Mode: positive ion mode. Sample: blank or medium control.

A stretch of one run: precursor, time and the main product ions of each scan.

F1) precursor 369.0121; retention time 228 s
145.0184; 333 / 188.9615; 428 / 212.9175; 357 / 216.9804; 357 / 251.9431; 357 / 265.9452; 452 / 286.9779; 286 / 290.9577; 381 / 297.2662; 322 / 302.8790; 286 / 308.0778; 310 / 318.7723; 393 / 326.9852; 428 / 328.7138; 381 / 338.7581; 357 / 339.0109; 679 / 340.0303; 428 / 340.9943; 322 / 341.1146; 357 / 347.0403; 345 / 347.8087; 286 / 348.0105; 357 / 348.7727; 322 / 349.0071; 1000 / 353.8877; 322 / 357.0003; 310 / 358.0079; 476 / 359.0091; 476 / 367.3082; 393

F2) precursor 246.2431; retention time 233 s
76.9253; 62 / 88.0746; 85 / 115.9607; 76 / 148.9982; 62 / 156.9749; 65 / 163.0295; 90 / 191.0389; 99 / 195.8447; 102 / 200.9895; 93 / 217.9721; 68 / 222.9767; 93 / 228.1487; 48 / 228.2297; 104 / 232.9472; 45 / 235.0123; 119 / 246.2454; 1000

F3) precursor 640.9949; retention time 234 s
84.9574; 660 / 136.9210; 426 / 181.9426; 426 / 199.9934; 490 / 207.9798; 404 / 212.9209; 553 / 252.0108; 426 / 254.9256; 1000 / 259.8607; 468 / 286.9399; 574 / 301.1416; 532 / 307.9995; 617 / 328.9385; 447 / 332.8605; 404 / 359.0308; 490 / 373.9732; 468 / 396.0112; 638 / 435.7735; 532 / 438.9631; 362 / 439.9683; 362 / 455.1189; 404 / 457.9662; 468 / 465.7789; 383 / 467.1869; 490 / 481.9904; 362 / 509.6021; 532 / 521.4690; 362 / 542.9730; 383 / 553.9583; 724 / 564.9850; 426 / 594.4459; 383 / 596.9985; 490 / 602.0103; 553 / 603.0389; 383 / 622.0352; 808 / 638.6356; 660

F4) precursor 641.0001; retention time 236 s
147.0149; 146 / 183.9555; 179 / 253.0290; 146 / 263.9494; 258 / 283.9482; 139 / 296.9993; 166 / 300.9595; 126 / 311.1888; 172 / 343.7899; 146 / 360.8483; 119 / 375.8564; 132 / 410.0866; 192 / 414.4358; 192 / 416.9011; 159 / 417.9724; 152 / 446.9675; 245 / 488.8894; 132 / 491.5031; 179 / 493.0618; 311 / 505.0102; 126 / 510.0178; 212 / 514.9457; 225 / 543.9813; 225 / 551.0417; 146 / 563.0525; 146 / 568.4941; 172 / 577.9827; 152 / 595.4716; 132 / 601.9637; 152 / 602.0215; 344 / 603.0374; 139 / 604.0557; 146 / 622.0215; 238 / 623.0164; 126 / 637.9853; 166 / 641.0048; 1000

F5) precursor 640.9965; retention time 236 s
152.0228; 96 / 156.9360; 105 / 242.8218; 109 / 248.9263; 151 / 253.1452; 117 / 288.9883; 92 / 292.9874; 125 / 372.4078; 92 / 391.9748; 100 / 393.3910; 113 / 393.9670; 121 / 431.8947; 121 / 435.9817; 92 / 441.5038; 125 / 452.0232; 125 / 459.9768; 109 / 470.1165; 109 / 489.9873; 193 / 518.8995; 96 / 520.4703; 92 / 521.9627; 105 / 534.9455; 113 / 537.9974; 105 / 545.0510; 92 / 565.0772; 105 / 570.0555; 172 / 572.4337; 121 / 574.9498; 113 / 582.0236; 100 / 586.9689; 96 / 597.0526; 117 / 602.0103; 176 / 617.0907; 96 / 622.0364; 105 / 622.5207; 100 / 640.9991; 1000

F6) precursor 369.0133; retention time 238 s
100.9724; 524 / 167.9740; 571 / 193.0671; 500 / 208.9824; 786 / 212.9707; 548 / 243.9385; 548 / 244.9397; 595 / 247.9407; 714 / 249.0170; 524 / 254.9352; 738 / 255.0856; 595 / 261.0685; 690 / 268.9239; 714 / 285.9427; 524 / 285.9762; 667 / 288.9927; 690 / 311.1815; 500 / 314.0226; 595 / 321.9603; 524 / 322.1156; 524 / 326.9495; 905 / 329.9416; 500 / 331.0045; 500 / 331.9570; 524 / 337.3561; 524 / 338.7164; 810 / 339.0111; 714 / 343.9664; 929 / 348.0140; 667 / 349.0023; 1000 / 350.0822; 643 / 351.8372; 571 / 358.0023; 738 / 359.0048; 524 / 367.2570; 714

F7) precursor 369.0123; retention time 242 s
131.0820; 491 / 160.9588; 563 / 194.9432; 509 / 227.9504; 491 / 229.9166; 364 / 243.9385; 436 / 247.9335; 1000 / 256.9962; 545 / 268.9151; 382 / 269.9479; 800 / 271.9219; 436 / 281.9994; 509 / 285.9944; 636 / 317.9746; 400 / 319.9963; 600 / 327.3033; 527 / 327.9495; 491 / 329.0132; 436 / 338.0024; 563 / 339.0044; 400 / 348.7642; 491 / 348.9896; 400 / 355.9529; 418 / 356.9749; 563 / 357.9994; 400 / 360.0093; 854 / 365.0103; 582

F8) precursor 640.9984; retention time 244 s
140.1441; 215 / 151.0013; 316 / 159.1050; 253 / 168.9690; 279 / 191.9612; 355 / 202.0190; 418 / 212.9142; 291 / 244.0360; 279 / 271.0482; 443 / 300.9165; 266 / 355.9713; 392 / 360.0731; 329 / 360.8766; 329 / 368.2012; 241 / 387.9728; 228 / 394.9168; 456 / 444.9269; 241 / 455.0408; 418 / 466.9163; 329 / 480.0106; 241 / 490.9785; 316 / 498.8666; 291 / 502.8269; 456 / 539.2519; 443 / 542.9825; 266 / 556.8908; 291 / 563.0166; 418 / 570.1448; 266 / 575.1860; 304 / 577.9846; 279 / 596.9825; 443 / 597.0559; 367 / 602.0181; 1000 / 605.4724; 468 / 622.0278; 456 / 630.9187; 367

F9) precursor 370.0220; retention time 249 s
168.0045; 509 / 186.9644; 382 / 207.9600; 455 / 245.1218; 418 / 247.9786; 364 / 250.9651; 491 / 269.9333; 491 / 277.0010; 746 / 279.9791; 364 / 296.9456; 618 / 297.9791; 764 / 306.9388; 364 / 308.9981; 527 / 309.0695; 436 / 311.9503; 1000 / 325.1272; 455 / 339.0250; 582 / 348.2643; 455 / 348.7503; 582 / 348.9167; 455 / 349.0018; 709 / 350.0071; 509 / 350.9530; 527 / 353.8521; 509 / 358.0176; 382 / 368.1595; 509

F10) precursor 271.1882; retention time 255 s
132.0057; 79 / 148.9668; 104 / 150.9327; 54 / 184.0439; 63 / 189.0060; 79 / 213.0780; 110 / 234.0042; 76 / 271.1878; 1000

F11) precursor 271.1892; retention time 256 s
134.9948; 60 / 149.0121; 73 / 219.0075; 65 / 223.0823; 91 / 271.1899; 1000

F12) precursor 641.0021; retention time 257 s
111.0049; 200 / 139.1326; 235 / 174.9019; 165 / 186.8767; 217 / 239.9845; 252 / 245.9331; 191 / 272.9373; 235 / 306.1475; 200 / 314.9528; 252 / 328.8986; 200 / 359.3735; 209 / 386.9513; 156 / 388.8947; 165 / 393.9678; 235 / 422.9670; 261 / 467.0328; 148 / 493.9594; 200 / 497.0394; 226 / 519.9880; 200 / 521.9890; 200 / 542.4280; 304 / 547.1059; 191 / 553.0156; 165 / 553.2283; 191 / 575.9633; 139 / 602.0208; 696 / 603.7346; 174 / 622.0533; 348 / 625.3536; 191 / 632.9644; 156 / 636.8929; 183 / 638.9674; 156 / 641.0020; 1000

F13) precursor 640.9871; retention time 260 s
101.0648; 297 / 288.8803; 180 / 311.8064; 198 / 317.0458; 180 / 365.4390; 144 / 378.8867; 162 / 383.8264; 297 / 399.4762; 180 / 401.0652; 252 / 412.9635; 171 / 440.8932; 144 / 455.9899; 162 / 460.1935; 144 / 478.0907; 180 / 492.7124; 171 / 510.1707; 153 / 517.9965; 189 / 518.8028; 252 / 521.9937; 171 / 529.0411; 171 / 539.1937; 162 / 548.9424; 171 / 567.1779; 198 / 579.0040; 171 / 582.0251; 396 / 582.3942; 171 / 593.8887; 189 / 594.4972; 198 / 600.7406; 198 / 602.0059; 351 / 603.0297; 162 / 617.9714; 171 / 622.0341; 324 / 640.9958; 1000

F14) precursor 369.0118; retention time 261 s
107.9656; 396 / 138.9847; 458 / 145.0259; 625 / 158.9271; 500 / 162.9672; 375 / 164.0219; 688 / 169.9740; 396 / 174.9167; 417 / 244.9379; 667 / 269.9403; 542 / 281.9200; 458 / 297.9856; 562 / 306.8851; 458 / 310.9404; 458 / 314.1166; 646 / 314.9503; 417 / 315.0893; 438 / 329.9962; 604 / 333.0025; 458 / 334.9877; 438 / 338.9953; 1000 / 340.7325; 458 / 348.7318; 417 / 348.9953; 438 / 349.9651; 500 / 350.9996; 667 / 367.0296; 417

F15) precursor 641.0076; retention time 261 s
125.9915; 112 / 199.0696; 182 / 208.0026; 112 / 241.0344; 135 / 248.9180; 135 / 252.9311; 126 / 267.0564; 145 / 290.1336; 126 / 304.9446; 135 / 322.8106; 131 / 339.9433; 98 / 393.9545; 89 / 400.0475; 112 / 414.8853; 154 / 435.9822; 89 / 447.0218; 112 / 455.9700; 150 / 495.4496; 126 / 500.9958; 79 / 507.0073; 84 / 507.7796; 112 / 518.0035; 93 / 519.8776; 112 / 539.5220; 122 / 541.4510; 117 / 562.0170; 89 / 574.9886; 84 / 575.0607; 103 / 582.0252; 89 / 582.9547; 98 / 599.0228; 89 / 602.0117; 150 / 622.0274; 215 / 627.4915; 135 / 636.9882; 84 / 641.0043; 1000

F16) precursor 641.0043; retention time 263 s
198.9032; 217 / 203.0090; 261 / 232.9982; 370 / 246.9176; 457 / 247.0540; 228 / 274.0535; 315 / 276.0348; 217 / 291.0605; 283 / 317.9860; 261 / 328.1061; 435 / 391.9736; 272 / 394.9294; 261 / 403.1765; 228 / 413.9760; 217 / 426.8932; 217 / 432.9153; 272 / 436.9126; 272 / 451.0236; 239 / 455.0694; 326 / 461.9005; 348 / 479.8637; 283 / 484.0328; 315 / 488.9033; 326 / 493.0424; 239 / 528.9529; 250 / 540.4276; 293 / 548.8544; 228 / 558.9523; 304 / 582.0336; 402 / 584.0189; 272 / 584.1020; 272 / 588.9815; 337 / 598.9276; 261 / 602.0208; 891 / 603.0909; 239 / 640.9948; 1000

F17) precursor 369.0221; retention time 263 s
120.9783; 492 / 170.9700; 354 / 195.0196; 446 / 201.9714; 492 / 204.9759; 492 / 224.0035; 508 / 247.9306; 354 / 251.9395; 338 / 262.9745; 446 / 274.9479; 338 / 281.0257; 369 / 289.9421; 369 / 292.0449; 354 / 309.9814; 446 / 312.9620; 400 / 317.9738; 492 / 328.9938; 415 / 329.9471; 354 / 331.1412; 338 / 338.1308; 354 / 338.6863; 385 / 338.9842; 646 / 339.0186; 523 / 341.1888; 508 / 348.6758; 338 / 348.7286; 492 / 349.0062; 1000 / 351.0084; 385 / 351.7973; 369 / 352.3311; 461 / 355.9552; 385 / 359.2629; 354 / 360.0172; 400 / 360.7607; 400 / 367.1565; 338

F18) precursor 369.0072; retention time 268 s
82.9450; 519 / 99.9881; 442 / 125.9896; 423 / 136.9319; 577 / 158.9782; 635 / 186.9688; 481 / 198.9411; 673 / 213.9460; 481 / 238.9378; 404 / 245.9377; 769 / 245.9968; 404 / 247.9352; 827 / 249.1505; 461 / 252.9751; 808 / 253.0535; 596 / 260.9756; 404 / 269.9379; 423 / 281.0860; 423 / 284.9738; 404 / 289.0623; 711 / 299.0219; 385 / 307.0847; 539 / 325.0476; 827 / 329.7201; 404 / 338.7191; 904 / 339.0011; 1000 / 348.0006; 500 / 349.0047; 481 / 358.3871; 423 / 360.0111; 731 / 360.1440; 711

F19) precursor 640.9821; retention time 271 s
87.0470; 762 / 115.0536; 428 / 181.1226; 571 / 211.0381; 571 / 251.8626; 547 / 271.0078; 428 / 308.9630; 500 / 325.8629; 786 / 326.0238; 809 / 331.9450; 500 / 339.0257; 428 / 395.9298; 571 / 421.0443; 405 / 430.9339; 524 / 457.3918; 714 / 482.9060; 452 / 497.2941; 690 / 498.0006; 690 / 498.8699; 619 / 506.0655; 405 / 518.2760; 476 / 546.9797; 524 / 549.0106; 571 / 555.0273; 595 / 556.9613; 547 / 557.9332; 524 / 559.8999; 428 / 562.9897; 405 / 563.8315; 524 / 566.0348; 428 / 583.1788; 452 / 594.8738; 619 / 596.1421; 428 / 602.0220; 1000 / 607.0101; 428 / 619.9597; 405

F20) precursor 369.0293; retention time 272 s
118.9821; 345 / 120.9784; 448 / 143.9826; 345 / 153.0503; 345 / 194.9711; 414 / 202.9576; 345 / 204.0325; 396 / 243.9574; 396 / 244.0151; 569 / 247.9230; 310 / 257.0183; 431 / 260.9577; 362 / 261.0959; 431 / 261.9229; 328 / 267.9875; 328 / 287.9483; 362 / 291.9556; 310 / 299.8057; 431 / 307.9481; 362 / 309.7430; 448 / 328.7364; 621 / 339.0054; 535 / 349.0072; 1000 / 358.0000; 448 / 360.0115; 466 / 367.2874; 293

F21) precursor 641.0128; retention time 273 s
188.0710; 261 / 252.9293; 323 / 255.0881; 292 / 264.0390; 415 / 267.9964; 369 / 289.9808; 292 / 317.7220; 415 / 352.9493; 492 / 354.8789; 369 / 371.4545; 338 / 371.9688; 431 / 373.1146; 277 / 394.9586; 338 / 410.9502; 354 / 450.9615; 323 / 457.0345; 400 / 460.9543; 385 / 474.8532; 261 / 476.9906; 539 / 512.7646; 323 / 513.0421; 400 / 521.7916; 308 / 535.9780; 431 / 541.9525; 277 / 543.0693; 354 / 552.8786; 308 / 562.0256; 277 / 567.0483; 400 / 568.4105; 292 / 569.0795; 323 / 580.9024; 308 / 592.0289; 431 / 601.0142; 261 / 602.0284; 1000 / 603.0381; 400 / 615.0264; 292

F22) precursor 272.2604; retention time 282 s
88.0750; 337 / 115.9936; 300 / 134.0285; 312 / 162.9870; 363 / 171.1401; 450 / 232.1156; 325 / 240.0444; 425 / 250.9748; 300 / 253.0681; 387 / 254.2479; 688 / 255.1920; 200 / 259.9585; 438 / 262.8987; 275 / 268.9768; 225 / 272.2612; 1000

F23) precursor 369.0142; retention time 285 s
119.0882; 407 / 151.0301; 500 / 204.9212; 444 / 204.9693; 519 / 215.0515; 407 / 231.0039; 519 / 243.9439; 648 / 247.9343; 871 / 248.9153; 500 / 249.8522; 556 / 250.9306; 593 / 264.9410; 519 / 269.9376; 426 / 274.9349; 426 / 306.9968; 574 / 307.9455; 407 / 319.0168; 944 / 327.1583; 370 / 338.7236; 926 / 340.0109; 667 / 341.7567; 444 / 342.0212; 556 / 345.0623; 537 / 347.9970; 407 / 348.7080; 611 / 349.0036; 1000 / 350.0059; 519 / 354.8629; 463 / 360.0148; 926 / 366.8491; 407 / 367.2743; 629

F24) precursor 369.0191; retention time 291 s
117.0939; 440 / 169.0065; 600 / 173.1443; 400 / 193.1144; 540 / 198.9468; 500 / 210.9205; 440 / 217.0667; 540 / 218.9690; 460 / 224.9624; 580 / 234.9289; 560 / 235.0042; 520 / 247.9314; 1000 / 270.9721; 420 / 278.8958; 480 / 279.9911; 440 / 288.0081; 400 / 291.9716; 420 / 310.0163; 540 / 313.0999; 420 / 327.8799; 680 / 327.9616; 580 / 330.2124; 500 / 331.9716; 480 / 339.6880; 480 / 339.9987; 840 / 341.9555; 700 / 343.0420; 600 / 347.9145; 420 / 349.0080; 680 / 357.7076; 560 / 358.0054; 980 / 359.0541; 560 / 360.0189; 740 / 367.2550; 460

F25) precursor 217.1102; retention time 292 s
98.9625; 138 / 111.0417; 88 / 117.0156; 56 / 134.0116; 65 / 140.9956; 48 / 153.9767; 51 / 156.0540; 71 / 163.1417; 51 / 165.0064; 107 / 171.0062; 133 / 177.0013; 73 / 183.0171; 90 / 186.0106; 79 / 195.0159; 54 / 202.0962; 82 / 217.1065; 1000

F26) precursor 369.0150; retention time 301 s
99.9881; 290 / 123.0389; 348 / 170.9682; 362 / 208.9367; 522 / 213.0823; 391 / 225.9401; 304 / 227.0089; 290 / 229.9238; 638 / 236.9655; 522 / 247.9372; 319 / 248.9606; 333 / 279.1271; 319 / 280.9285; 348 / 280.9572; 348 / 290.9370; 391 / 290.9880; 290 / 301.9387; 493 / 305.9373; 319 / 313.9482; 290 / 328.7313; 696 / 328.9679; 420 / 328.9957; 1000 / 332.1124; 290 / 333.1974; 406 / 338.9884; 362 / 339.7460; 406 / 349.0066; 928 / 351.7264; 449 / 358.2353; 319 / 367.1550; 319

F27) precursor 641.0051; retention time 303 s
97.0615; 390 / 134.9247; 366 / 173.0057; 268 / 247.8624; 415 / 255.1241; 256 / 256.0622; 244 / 267.9443; 305 / 269.9445; 244 / 287.9404; 329 / 310.0168; 232 / 399.0271; 378 / 404.0670; 329 / 443.9543; 293 / 455.9971; 219 / 460.8377; 256 / 488.1565; 281 / 502.9737; 256 / 504.9039; 305 / 516.9119; 232 / 533.5385; 244 / 541.9873; 219 / 562.0018; 305 / 566.9814; 219 / 582.3396; 317 / 584.5276; 281 / 592.0135; 232 / 594.6514; 244 / 595.8730; 402 / 597.0793; 281 / 601.0428; 219 / 602.0327; 549 / 603.0720; 329 / 611.0332; 354 / 617.9517; 232 / 639.4872; 390 / 641.0076; 1000

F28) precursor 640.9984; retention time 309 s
130.9994; 358 / 195.1123; 321 / 212.9174; 302 / 216.0436; 358 / 273.0023; 377 / 277.0241; 415 / 365.0298; 377 / 378.9603; 434 / 389.9790; 358 / 391.9831; 358 / 406.9982; 302 / 413.9745; 340 / 419.1156; 358 / 428.9117; 415 / 443.9049; 453 / 491.0423; 396 / 520.0552; 472 / 540.0051; 434 / 546.5120; 793 / 562.9937; 434 / 578.9962; 377 / 583.7682; 340 / 584.9846; 377 / 588.9581; 453 / 593.2701; 604 / 597.9588; 321 / 602.0312; 1000 / 603.0320; 623 / 623.0555; 340 / 631.0048; 415

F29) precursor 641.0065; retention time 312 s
86.0960; 482 / 172.0422; 500 / 204.0582; 375 / 229.9035; 339 / 267.9449; 464 / 321.9191; 536 / 334.9117; 428 / 338.8325; 375 / 371.9622; 357 / 388.8858; 357 / 415.9850; 375 / 426.9908; 322 / 455.1558; 464 / 455.2113; 393 / 514.9750; 447 / 560.9328; 393 / 566.2484; 411 / 572.0032; 322 / 594.4935; 286 / 595.5209; 393 / 601.0833; 357 / 603.0043; 464 / 622.0156; 411 / 636.2867; 322 / 636.4946; 303 / 640.9980; 1000

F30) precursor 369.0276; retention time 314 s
151.0080; 239 / 183.0159; 375 / 220.9777; 443 / 243.9412; 398 / 245.0156; 250 / 247.9313; 409 / 269.0520; 261 / 273.9663; 261 / 276.9980; 398 / 280.0924; 250 / 280.9019; 273 / 285.9434; 239 / 289.9862; 273 / 291.0072; 352 / 296.9017; 239 / 297.9901; 330 / 304.9105; 318 / 308.9969; 330 / 314.0330; 307 / 320.8917; 250 / 321.0226; 420 / 325.1912; 239 / 327.0511; 591 / 329.0011; 250 / 329.9588; 227 / 338.8908; 284 / 338.9991; 284 / 339.2297; 261 / 339.9973; 250 / 348.9994; 352 / 351.0861; 477 / 352.1996; 284 / 358.0053; 1000 / 360.0134; 557 / 360.8027; 239 / 367.2079; 545

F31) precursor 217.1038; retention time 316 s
131.0031; 54 / 135.0055; 68 / 135.9635; 99 / 138.1368; 92 / 151.9413; 88 / 161.0110; 85 / 188.0075; 102 / 188.0806; 68 / 197.0156; 71 / 198.1524; 54 / 199.0359; 88 / 200.0714; 54 / 217.1067; 1000

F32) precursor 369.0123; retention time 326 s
76.9702; 468 / 95.0841; 638 / 143.0917; 532 / 149.0187; 702 / 157.0017; 575 / 165.1136; 1000 / 183.9866; 489 / 221.9661; 468 / 226.9888; 553 / 243.9414; 681 / 247.9326; 851 / 276.9892; 809 / 284.9399; 468 / 286.0146; 532 / 292.9744; 745 / 296.9450; 532 / 298.9518; 575 / 299.1844; 532 / 303.9478; 596 / 305.9762; 617 / 306.9415; 468 / 323.0405; 532 / 324.0123; 511 / 335.0482; 489 / 339.6908; 617 / 340.0141; 596 / 346.9214; 830 / 348.9435; 638 / 351.0140; 787 / 355.9571; 702 / 360.0119; 638 / 367.2851; 489 / 367.3266; 702

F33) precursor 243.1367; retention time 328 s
154.9990; 48 / 171.0006; 82 / 187.0573; 66 / 189.1682; 91 / 219.0400; 97 / 226.0813; 85 / 243.1358; 1000

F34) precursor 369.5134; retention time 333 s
122.0227; 420 / 131.0835; 406 / 132.9886; 391 / 181.9700; 435 / 186.0707; 420 / 189.9690; 464 / 228.9132; 580 / 229.9234; 420 / 231.0238; 377 / 243.9331; 348 / 244.9272; 696 / 246.9198; 753 / 247.9254; 435 / 267.9442; 377 / 297.9861; 464 / 307.0501; 406 / 309.9487; 348 / 338.7019; 464 / 338.7350; 478 / 343.0332; 464 / 348.0098; 333 / 349.0172; 1000 / 349.4249; 406 / 351.0063; 391 / 357.1405; 478 / 360.0085; 319

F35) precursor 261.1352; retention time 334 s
84.0395; 823 / 151.9772; 706 / 170.9958; 823 / 187.9340; 677 / 212.0621; 794 / 224.9478; 706 / 239.0853; 853 / 243.0332; 1000

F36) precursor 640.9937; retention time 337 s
168.9095; 286 / 246.9261; 299 / 247.9332; 299 / 291.1026; 364 / 298.8092; 273 / 309.0150; 416 / 312.7740; 286 / 338.9988; 351 / 344.7848; 221 / 373.8039; 325 / 375.9614; 325 / 377.0169; 234 / 419.1520; 273 / 432.8937; 221 / 450.9375; 221 / 474.6799; 299 / 475.9727; 299 / 477.9728; 416 / 492.9914; 338 / 523.3062; 636 / 527.0554; 493 / 537.0793; 364 / 549.0395; 428 / 553.6188; 273 / 554.3091; 428 / 555.0266; 325 / 564.9620; 325 / 568.4070; 351 / 578.3875; 364 / 601.0649; 247 / 602.0302; 753 / 616.0638; 273 / 618.9692; 273 / 637.0458; 325 / 639.1943; 299 / 640.9911; 1000

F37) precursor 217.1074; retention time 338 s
97.0294; 80 / 98.9876; 69 / 175.0120; 69 / 185.1096; 100 / 192.0200; 60 / 217.1056; 1000

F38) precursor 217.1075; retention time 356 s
80.9470; 94 / 84.9619; 94 / 153.9348; 81 / 154.9404; 71 / 154.9680; 77 / 174.9606; 100 / 192.9653; 55 / 195.9693; 74 / 208.9993; 55 / 211.0502; 116 / 217.1068; 1000

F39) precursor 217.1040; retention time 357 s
152.9406; 49 / 174.9580; 52 / 176.9776; 54 / 193.0097; 114 / 194.0677; 57 / 213.0515; 44 / 217.1060; 1000

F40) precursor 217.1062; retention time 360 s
99.9861; 60 / 174.9609; 51 / 188.0847; 74 / 195.0145; 60 / 211.0140; 54 / 217.1040; 1000
